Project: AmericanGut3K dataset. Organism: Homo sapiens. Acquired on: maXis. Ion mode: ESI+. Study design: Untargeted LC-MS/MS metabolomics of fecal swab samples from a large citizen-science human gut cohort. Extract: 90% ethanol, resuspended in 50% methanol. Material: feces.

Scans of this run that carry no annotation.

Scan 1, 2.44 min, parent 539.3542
strong (>30%): 539.3573
medium (5-30%): 135.0803 207.0999 217.0952 253.1199 367.6514 380.1422 523.2501 537.2213 537.2805

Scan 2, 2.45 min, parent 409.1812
strong (>30%): 409.1845
medium (5-30%): 407.1998
weak (<5%): 136.0764 180.1048 199.1126 204.1356 250.1228 301.1278 330.0961 407.1445

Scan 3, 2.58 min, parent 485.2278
strong (>30%): 423.2266
medium (5-30%): 180.1013 181.1092 294.1494 317.1796 363.2059 421.2125 424.2315 485.2287
weak (<5%): 198.0936

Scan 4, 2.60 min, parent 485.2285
strong (>30%): 423.2271 424.2345
medium (5-30%): 122.0957 180.1020 181.1068 294.1441 295.1577 350.2045 363.2068 485.2270

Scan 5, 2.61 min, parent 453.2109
strong (>30%): 451.2148
medium (5-30%): 393.2092 453.2126

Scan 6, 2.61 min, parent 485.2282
strong (>30%): 423.2296
medium (5-30%): 180.1004 181.1061 224.1090 294.1507 295.1537 349.1891 350.1904 363.2132 424.2307

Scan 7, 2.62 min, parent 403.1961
strong (>30%): 403.1979
medium (5-30%): 114.1034 198.1577 222.1245 240.1385 282.1576 285.1577 299.1839 343.1717 401.1861

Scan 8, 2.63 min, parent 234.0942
strong (>30%): 234.0956
medium (5-30%): 151.0361 159.0564 161.0656 174.1130 183.0879 187.1572 199.1700 203.0836 224.0213

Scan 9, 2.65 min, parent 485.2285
strong (>30%): 423.2275 467.2162
medium (5-30%): 180.1010 294.1521 295.1544 363.2055 424.2311 439.2184 468.2229 485.2247

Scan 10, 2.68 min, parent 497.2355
strong (>30%): 497.2360
medium (5-30%): 495.2482
weak (<5%): 115.0558 133.0846 186.0845 231.0561 231.1072 249.1099 494.2594 495.1996

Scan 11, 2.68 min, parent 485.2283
strong (>30%): 482.2651 483.2674
medium (5-30%): 423.2285 424.2317 467.2180 485.2266
weak (<5%): 180.1023

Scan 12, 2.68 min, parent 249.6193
strong (>30%): 207.0541 227.1037
medium (5-30%): 145.0168 161.0650 163.0279 181.0385 183.0771 189.0423 196.0868 233.0692

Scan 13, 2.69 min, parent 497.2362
strong (>30%): 497.2368
medium (5-30%): 495.2437
weak (<5%): 253.1064 264.1236 337.6819 437.2358 474.6790 479.1745 494.2274 495.2879

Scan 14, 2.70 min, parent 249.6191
strong (>30%): 183.0787 205.0892 207.0542 227.1058 233.0687
medium (5-30%): 145.0157 161.0644 163.0287 189.0416 196.0849

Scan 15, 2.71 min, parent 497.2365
strong (>30%): 495.2418
medium (5-30%): 437.2381 497.2377

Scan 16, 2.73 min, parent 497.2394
strong (>30%): 495.2406
medium (5-30%): 437.2365 497.2403

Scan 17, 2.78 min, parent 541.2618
strong (>30%): 541.2615
weak (<5%): 111.0440 221.1338 257.0927 287.1460 305.1644 336.1449 406.1542 539.2444 539.2827

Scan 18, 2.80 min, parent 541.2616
strong (>30%): 539.2677 541.2632
medium (5-30%): 481.2634
weak (<5%): 257.0925

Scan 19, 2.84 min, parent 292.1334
strong (>30%): 248.1069 292.1324
medium (5-30%): 249.1089
weak (<5%): 131.0868 154.0663 210.0861 230.0981 274.1053 283.1415 290.1465

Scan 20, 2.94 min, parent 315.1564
strong (>30%): 315.1564
medium (5-30%): 207.0540 233.0691 251.0801 277.0981 293.1431
weak (<5%): 133.0846 144.0790 161.0647 205.0906

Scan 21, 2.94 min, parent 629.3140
strong (>30%): 629.3127
weak (<5%): 229.1575 261.1387 384.1473 409.1841 467.1470 493.1947 498.2616 609.2246 627.3254

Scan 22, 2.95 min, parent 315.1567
strong (>30%): 315.1568
medium (5-30%): 251.0789 277.0946 293.1446
weak (<5%): 89.0574 133.0847 196.0857 207.0529 221.1422 233.0680

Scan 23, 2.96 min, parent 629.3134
strong (>30%): 627.3195 629.3168
medium (5-30%): 569.3105 570.3157

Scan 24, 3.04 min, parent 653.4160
strong (>30%): 89.0589 133.0854 177.1107 635.3849 636.3863 653.4155
medium (5-30%): 87.0430 221.1381 637.3860
weak (<5%): 265.1630

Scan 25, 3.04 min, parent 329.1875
strong (>30%): 89.0578 133.0847 166.0943 221.1443 265.0818 269.0938 329.1858
medium (5-30%): 109.0961 165.0709 270.1063

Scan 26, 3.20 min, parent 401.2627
strong (>30%): 89.0597 133.0866 177.1096 221.1373 243.1511 384.2337
medium (5-30%): 199.1240 265.1608 384.7401 392.7498

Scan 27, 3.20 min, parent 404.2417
strong (>30%): 89.0596 133.0863 144.0776 166.0903 210.1169 395.2292 395.7326
medium (5-30%): 177.1120 188.1031 221.1407

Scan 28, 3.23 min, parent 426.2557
strong (>30%): 89.0589 133.0852 166.0908 177.1117 188.1022 417.2401
medium (5-30%): 144.0771 210.1173 232.1311 417.7425

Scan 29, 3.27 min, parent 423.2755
strong (>30%): 89.0586 133.0836 177.1111 243.1522
medium (5-30%): 102.0661 155.0997 221.1343 265.1621 406.2563 417.2386

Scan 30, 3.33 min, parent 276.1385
strong (>30%): 232.1132 276.1382
medium (5-30%): 233.1166
